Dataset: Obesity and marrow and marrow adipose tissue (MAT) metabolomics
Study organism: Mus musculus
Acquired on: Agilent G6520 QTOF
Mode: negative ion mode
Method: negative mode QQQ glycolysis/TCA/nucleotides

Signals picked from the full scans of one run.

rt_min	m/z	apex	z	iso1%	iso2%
2.26	795.4	8.5e2	-	-	-
2.26	839.4	8.4e2	-	-	-
2.26	803.4	8.0e2	-	-	-
2.26	479.2	7.6e2	-	-	-
2.26	757.3	7.5e2	-	-	-
2.26	775.4	6.8e2	-	-	-
2.26	793.4	6.6e2	-	-	-
2.26	825.4	6.1e2	-	-	-
2.26	530.3	5.6e2	-	-	-
2.26	853.4	5.5e2	-	-	-
2.26	831.4	4.8e2	-	-	-
2.26	155.1	4.5e2	-	-	-
2.26	59.0	3.7e2	-	-	-
2.26	642.3	3.7e2	-	-	-
2.31	281.2	7.8e2	-	-	-
2.31	489.3	7.4e2	-	-	-
2.31	172.9	5.7e2	-	-	-
2.31	153.9	4.0e2	-	-	-
2.33	197.8	7.7e2	-	-	-
2.38	169.0	6.1e2	-	-	-
2.38	195.8	5.8e2	-	-	-
2.41	287.1	7.6e2	-	-	-
2.41	395.2	5.8e2	-	-	-
2.41	253.2	5.4e2	-	-	-
2.41	282.3	4.0e2	-	-	-
2.43	158.1	7.5e2	-	-	-
2.43	461.3	5.2e2	-	-	-
2.43	425.3	4.8e2	-	-	-
2.43	261.1	3.6e2	-	-	-
2.45	279.2	7.8e2	-	-	-
2.45	381.2	5.6e2	-	-	-
2.45	321.2	4.6e2	-	-	-
2.45	272.9	4.6e2	-	-	-
2.45	249.1	4.1e2	-	-	-
2.46	337.2	9.3e2	-	-	-
2.46	289.1	4.0e2	-	-	-
2.48	330.9	5.6e2	-	-	-
2.48	307.2	5.3e2	-	-	-
2.48	323.2	5.2e2	-	-	-
2.50	353.2	9.5e2	-	-	-
2.50	423.4	4.1e2	-	-	-
2.55	339.2	9.5e2	-	-	-
2.55	311.1	6.5e2	-	-	-
2.55	154.9	4.6e2	-	-	-
2.55	194.9	4.6e2	-	-	-
2.55	285.1	3.9e2	-	-	-
2.56	367.4	5.5e2	-	-	-
2.58	268.9	3.0e2	-	-	-
2.59	164.8	3.1e2	-	-	-
2.59	199.0	2.7e2	-	-	-
2.68	339.3	6.7e2	-	-	-
2.69	364.9	5.9e2	-	-	-
2.73	171.1	3.8e2	-	-	-
2.74	311.3	6.9e2	-	-	-
2.74	472.0	3.6e2	-	-	-
2.76	234.9	4.9e2	-	-	-
2.79	322.2	7.3e2	-	-	-
2.79	162.8	6.8e2	-	-	-
2.83	164.8	3.3e2	-	-	-
2.84	172.0	5.8e2	-	-	-
2.86	191.1	2.8e2	-	-	-
2.88	245.2	4.4e2	-	-	-
2.88	112.1	3.0e2	-	-	-
2.89	364.9	3.7e2	-	-	-
2.89	169.0	3.7e2	-	-	-
2.89	621.3	3.5e2	-	-	-
2.91	160.8	8.2e2	-	-	-
2.91	257.2	4.6e2	-	-	-
2.91	393.0	3.4e2	-	-	-
2.91	171.1	3.2e2	-	-	-
2.93	585.3	4.8e2	-	-	-
2.93	297.3	4.3e2	-	-	-
2.94	253.2	7.0e2	-	-	-
2.94	149.0	2.6e2	-	-	-
2.96	154.9	3.9e2	-	-	-
2.98	116.1	4.6e2	-	-	-
2.98	443.1	3.7e2	-	-	-
3.01	194.9	2.7e2	-	-	-
3.03	277.1	5.7e2	-	-	-
3.06	210.1	5.0e2	-	-	-
3.06	312.0	3.6e2	-	-	-
3.06	261.1	3.5e2	-	-	-
3.08	253.2	9.9e2	-	-	-
3.08	241.2	8.7e2	-	-	-
3.09	101.0	6.8e2	-	-	-
3.11	390.0	6.4e2	-	-	-
3.13	392.0	5.9e2	-	-	-
3.13	245.2	4.1e2	-	-	-
3.13	250.0	3.1e2	-	-	-
3.14	429.1	8.0e2	-	-	-
3.16	248.0	9.8e2	-	-	-
3.16	447.1	6.0e2	-	-	-
3.18	241.2	5.7e2	-	-	-
3.18	503.3	2.8e2	-	-	-
3.19	59.0	9.9e2	-	-	-
3.19	287.9	3.7e2	-	-	-
3.21	149.0	4.2e2	-	-	-
3.21	130.1	3.9e2	-	-	-
3.21	393.0	2.8e2	-	-	-
3.22	533.3	3.4e2	-	-	-
